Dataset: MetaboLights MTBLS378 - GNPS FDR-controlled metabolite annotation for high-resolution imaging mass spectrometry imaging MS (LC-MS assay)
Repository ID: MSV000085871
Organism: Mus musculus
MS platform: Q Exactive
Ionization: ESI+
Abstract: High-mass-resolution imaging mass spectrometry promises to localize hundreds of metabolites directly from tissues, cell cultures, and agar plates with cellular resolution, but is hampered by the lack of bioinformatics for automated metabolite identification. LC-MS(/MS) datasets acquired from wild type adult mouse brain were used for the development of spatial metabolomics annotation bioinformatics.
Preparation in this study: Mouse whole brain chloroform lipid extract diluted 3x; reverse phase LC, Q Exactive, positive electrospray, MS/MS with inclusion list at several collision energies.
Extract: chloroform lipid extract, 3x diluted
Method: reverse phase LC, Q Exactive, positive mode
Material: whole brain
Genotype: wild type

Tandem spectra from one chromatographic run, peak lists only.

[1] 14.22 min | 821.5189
86.097 <175>
125.000 <78>
184.073 <999>
185.077 <41>
821.519 <122>

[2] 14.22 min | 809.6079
59.061 <292>
71.088 <49>
71.091 <292>
86.097 <134>
125.000 <85>
184.073 <999>
425.306 <78>
723.722 <37>
773.585 <41>
790.811 <30>

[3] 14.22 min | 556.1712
73.048 <128>
91.058 <281>
207.032 <30>
223.064 <999>
225.043 <484>
225.060 <102>
227.022 <57>
243.070 <91>
281.051 <117>
285.010 <237>
297.082 <548>
299.062 <747>
355.070 <116>
371.101 <785>
556.172 <172>

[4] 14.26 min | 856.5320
60.082 <32>
67.055 <35>
81.071 <38>
86.097 <145>
125.000 <52>
184.073 <999>
185.078 <32>
838.524 <37>

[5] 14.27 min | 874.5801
86.097 <131>
125.000 <54>
184.073 <999>
874.581 <349>

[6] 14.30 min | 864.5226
86.097 <153>
125.000 <84>
184.073 <999>
185.078 <75>
341.308 <37>
864.533 <337>

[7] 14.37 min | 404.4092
74.097 <999>
79.089 <67>
221.876 <64>
288.764 <70>
331.192 <81>
394.458 <80>

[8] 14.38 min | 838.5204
86.097 <201>
125.000 <74>
184.073 <999>
185.077 <51>
838.520 <280>

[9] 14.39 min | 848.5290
86.097 <171>
125.000 <64>
184.073 <999>
185.077 <56>

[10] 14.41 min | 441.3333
71.071 <784>
94.109 <48>
124.920 <61>
415.293 <82>
441.332 <999>

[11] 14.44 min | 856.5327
86.097 <155>
125.000 <62>
184.073 <999>
185.076 <52>

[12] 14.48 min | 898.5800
86.097 <166>
125.000 <57>
184.073 <999>
898.587 <263>

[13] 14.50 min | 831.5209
86.097 <134>
125.000 <86>
184.073 <999>
185.076 <85>
831.517 <68>

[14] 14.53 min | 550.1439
57.071 <61>
85.066 <64>
94.083 <62>
124.938 <781>
142.948 <776>
167.056 <81>
171.138 <99>
184.073 <143>
223.064 <999>
225.043 <688>
227.201 <102>
239.096 <116>
283.031 <360>
297.084 <338>
299.063 <358>
310.955 <75>
311.061 <682>
409.367 <629>
448.378 <96>
533.117 <340>

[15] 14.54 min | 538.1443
104.107 <70>
207.032 <31>
223.064 <961>
225.043 <484>
227.022 <63>
281.051 <131>
297.082 <196>
299.062 <999>
503.109 <59>
521.118 <228>
538.146 <83>

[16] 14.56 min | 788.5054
67.055 <31>
86.097 <199>
93.071 <37>
125.000 <33>
184.073 <999>
185.078 <41>
285.115 <33>
458.517 <32>
593.278 <35>
723.944 <50>

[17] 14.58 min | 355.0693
73.048 <132>
78.975 <56>
91.058 <538>
109.880 <69>
285.009 <270>
355.070 <999>

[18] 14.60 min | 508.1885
237.079 <999>
459.136 <107>
508.188 <124>

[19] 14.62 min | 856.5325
86.097 <143>
104.107 <41>
125.000 <70>
184.073 <999>
185.077 <41>

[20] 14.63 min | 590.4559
57.071 <38>
97.101 <36>
131.064 <33>
132.048 <63>
149.074 <441>
159.059 <31>
180.819 <34>
184.075 <35>
261.127 <57>
267.269 <42>
331.032 <32>
338.305 <271>
349.059 <34>
400.376 <38>
415.335 <999>
527.388 <343>
545.398 <413>

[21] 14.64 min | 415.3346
51.930 <45>
57.071 <48>
73.048 <61>
91.058 <103>
121.096 <53>
149.074 <254>
205.031 <70>
237.949 <65>
279.112 <64>
344.975 <201>
415.335 <999>

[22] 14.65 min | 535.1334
73.048 <123>
91.058 <250>
105.074 <116>
167.056 <82>
223.064 <543>
225.043 <481>
227.023 <138>
239.058 <329>
268.979 <42>
281.053 <66>
283.030 <301>
285.011 <85>
285.046 <117>
295.067 <596>
297.082 <266>
299.029 <38>
299.061 <434>
313.077 <352>
369.085 <999>
443.106 <37>
517.124 <133>
535.134 <492>

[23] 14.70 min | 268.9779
120.153 <36>
137.003 <30>
150.129 <34>
158.926 <31>
201.901 <36>
268.977 <999>

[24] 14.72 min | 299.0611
72.019 <221>
107.856 <33>
109.075 <33>
118.076 <33>
198.968 <33>
281.052 <184>
283.032 <41>
299.062 <999>

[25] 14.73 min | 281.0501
64.944 <121>
71.947 <939>
86.024 <118>
91.059 <131>
105.980 <163>
115.071 <130>
128.986 <113>
148.949 <125>
150.878 <129>
153.995 <119>
267.001 <132>
278.317 <147>
278.984 <136>
281.050 <999>

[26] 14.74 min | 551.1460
73.048 <52>
91.058 <89>
142.948 <87>
149.046 <58>
223.063 <734>
224.064 <466>
225.043 <461>
226.044 <296>
283.028 <89>
284.033 <89>
298.083 <138>
299.063 <118>
300.062 <238>
311.063 <229>
312.063 <332>
419.995 <123>
449.379 <63>
516.109 <113>
534.119 <999>

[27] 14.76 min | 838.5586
86.097 <139>
125.000 <77>
184.073 <999>
820.547 <82>
838.549 <214>

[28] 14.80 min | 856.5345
86.097 <154>
125.000 <80>
184.073 <999>
185.077 <63>
359.259 <126>
385.272 <120>

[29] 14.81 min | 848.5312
86.097 <184>
125.000 <77>
184.073 <999>
185.077 <36>
439.343 <58>
723.853 <31>
848.541 <189>

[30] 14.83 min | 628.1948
71.067 <519>
73.048 <363>
89.061 <73>
91.058 <911>
146.982 <171>
149.046 <234>
167.056 <463>
221.085 <160>
223.063 <264>
225.043 <75>
239.095 <262>
285.009 <341>
299.062 <540>
344.978 <224>
355.070 <228>
359.028 <87>
371.100 <593>
418.997 <323>
445.121 <144>
521.117 <88>
577.129 <558>
593.157 <999>

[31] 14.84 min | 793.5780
86.097 <131>
125.000 <37>
184.073 <999>
185.078 <98>
793.588 <155>

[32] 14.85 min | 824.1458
60.082 <41>
71.035 <35>
71.040 <122>
73.048 <101>
86.097 <146>
91.058 <273>
125.000 <80>
149.045 <42>
167.055 <119>
184.073 <999>
185.077 <61>
596.936 <141>
614.943 <39>
717.069 <157>
735.078 <63>
807.118 <113>

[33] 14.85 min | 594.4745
73.048 <396>
91.058 <756>
149.045 <282>
167.056 <552>
168.056 <134>
221.084 <191>
222.086 <115>
239.095 <442>
240.096 <300>
285.009 <148>
299.062 <240>
300.062 <287>
344.977 <148>
345.976 <162>
355.071 <165>
356.071 <223>
416.037 <173>
418.996 <147>
419.996 <341>
490.056 <323>
578.127 <999>
594.474 <990>

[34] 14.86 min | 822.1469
71.028 <97>
71.032 <101>
73.048 <270>
86.097 <143>
91.058 <580>
125.000 <83>
149.045 <141>
167.056 <276>
184.073 <999>
225.044 <60>
299.062 <88>
344.978 <72>
460.950 <86>
534.972 <31>
594.937 <379>
612.948 <61>
683.008 <75>
715.071 <351>
717.047 <68>
733.080 <124>
804.538 <79>
805.119 <193>

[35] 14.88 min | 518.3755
59.061 <50>
60.082 <999>
71.011 <97>
71.015 <200>
518.375 <806>

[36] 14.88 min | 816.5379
71.074 <64>
71.078 <134>
79.055 <32>
86.097 <150>
93.071 <35>
125.000 <63>
184.073 <999>
723.914 <31>
798.552 <32>
816.542 <378>

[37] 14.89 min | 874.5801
86.097 <125>
125.000 <59>
184.073 <999>
874.580 <264>

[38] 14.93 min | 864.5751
86.097 <140>
125.000 <73>
184.073 <999>
846.567 <68>
864.577 <172>

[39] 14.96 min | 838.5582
60.082 <40>
86.097 <134>
125.000 <76>
184.073 <999>
820.548 <91>
838.551 <179>

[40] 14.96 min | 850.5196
79.055 <31>
86.097 <150>
93.071 <34>
95.086 <40>
117.070 <43>
125.000 <78>
169.102 <30>
184.073 <999>
185.077 <39>
665.514 <256>
723.963 <37>
850.523 <417>

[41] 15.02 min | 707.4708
56.937 <35>
98.983 <26>
184.073 <384>
185.077 <32>
197.079 <63>
211.094 <45>
213.112 <45>
279.069 <27>
423.199 <49>
548.849 <33>
659.802 <42>
707.471 <999>

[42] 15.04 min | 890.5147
79.055 <25>
81.071 <32>
86.097 <150>
91.055 <30>
110.022 <85>
120.967 <326>
125.000 <42>
184.073 <793>
200.099 <25>
207.998 <464>
457.025 <26>
646.301 <30>
659.465 <262>
687.488 <82>
705.500 <29>
723.977 <27>
844.474 <47>
856.505 <47>
872.494 <218>
890.513 <999>

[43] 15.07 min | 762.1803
73.048 <409>
91.058 <923>
149.045 <482>
167.056 <999>
184.073 <283>
221.084 <161>
225.042 <145>
239.095 <445>
285.010 <106>
299.063 <177>
344.976 <131>
400.984 <95>
418.995 <335>
460.950 <219>
478.963 <98>
505.089 <54>
534.970 <751>
552.982 <83>
623.039 <139>
711.113 <795>
727.144 <802>
762.175 <89>

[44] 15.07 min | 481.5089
50.975 <50>
69.964 <47>
273.302 <61>
296.295 <999>
472.679 <65>
481.510 <983>

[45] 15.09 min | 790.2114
86.097 <145>
125.001 <73>
184.073 <999>
772.539 <31>
790.212 <129>

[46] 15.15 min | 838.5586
86.097 <147>
125.000 <67>
184.073 <999>
820.547 <95>
838.552 <178>

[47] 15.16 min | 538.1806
73.048 <336>
91.058 <634>
142.027 <282>
149.045 <102>
167.056 <374>
184.074 <157>
209.049 <111>
223.064 <807>
225.043 <603>
281.054 <96>
285.010 <151>
297.084 <254>
299.063 <792>
301.059 <70>
359.029 <259>
371.102 <560>
394.207 <67>
429.086 <999>
447.100 <104>
452.748 <79>
521.135 <94>
525.663 <74>

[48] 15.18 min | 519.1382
73.048 <115>
91.058 <237>
149.045 <151>
167.056 <302>
223.064 <31>
225.043 <46>
239.095 <68>
281.051 <149>
283.031 <49>
299.062 <999>
344.977 <160>
359.028 <65>
415.037 <76>
503.108 <358>
519.139 <198>

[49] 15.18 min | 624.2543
73.048 <49>
132.884 <39>
149.044 <51>
153.187 <42>
165.980 <38>
167.056 <189>
184.075 <85>
225.042 <53>
363.930 <55>
379.385 <49>
519.140 <91>
535.969 <187>
624.255 <999>

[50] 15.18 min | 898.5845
86.097 <145>
125.000 <63>
184.073 <999>
385.274 <44>
898.581 <423>

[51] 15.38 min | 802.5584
60.082 <46>
86.097 <140>
125.000 <47>
184.073 <999>
185.077 <188>
186.078 <51>
770.558 <52>
786.557 <104>

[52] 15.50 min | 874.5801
70.993 <149>
86.097 <146>
125.000 <79>
184.073 <999>
874.581 <259>

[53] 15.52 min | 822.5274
60.082 <36>
67.055 <30>
86.097 <164>
125.000 <54>
184.073 <999>

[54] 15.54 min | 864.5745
86.097 <160>
125.000 <64>
184.073 <999>
361.273 <194>
846.571 <32>
864.576 <293>

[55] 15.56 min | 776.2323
73.048 <419>
91.058 <969>
149.045 <132>
167.055 <274>
184.073 <210>
223.064 <317>
225.043 <250>
268.978 <69>
281.051 <126>
285.010 <636>
297.082 <177>
299.062 <655>
355.070 <357>
359.028 <392>
371.101 <999>
389.112 <100>
429.089 <160>
445.120 <531>
503.108 <282>
519.139 <134>
741.195 <104>
776.233 <173>

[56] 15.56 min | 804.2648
86.097 <189>
91.058 <74>
125.001 <84>
184.073 <950>
185.078 <81>
371.102 <67>
445.124 <31>
503.112 <29>
804.263 <999>

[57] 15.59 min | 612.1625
73.048 <471>
91.058 <707>
149.045 <205>
167.055 <326>
223.064 <408>
225.043 <428>
227.022 <42>
239.095 <51>
281.051 <159>
285.010 <225>
297.082 <523>
299.062 <999>
355.070 <474>
359.029 <61>
371.101 <190>
373.080 <167>
418.995 <116>
475.004 <207>
563.074 <294>
579.106 <72>
595.137 <490>
612.164 <450>

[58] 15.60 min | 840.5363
86.097 <190>
125.000 <65>
184.073 <999>
185.077 <65>

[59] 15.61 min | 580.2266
73.048 <102>
79.016 <19>
91.058 <302>
92.058 <23>
104.108 <52>
149.045 <55>
167.056 <110>
184.075 <88>
239.097 <27>
339.755 <25>
356.070 <46>
357.069 <25>
358.068 <32>
404.327 <22>
476.003 <113>
497.319 <27>
564.075 <102>
580.228 <999>

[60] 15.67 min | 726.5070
71.086 <52>
86.097 <113>
125.000 <55>
184.073 <999>
299.062 <59>
341.305 <133>
504.109 <62>
585.488 <85>
726.505 <599>
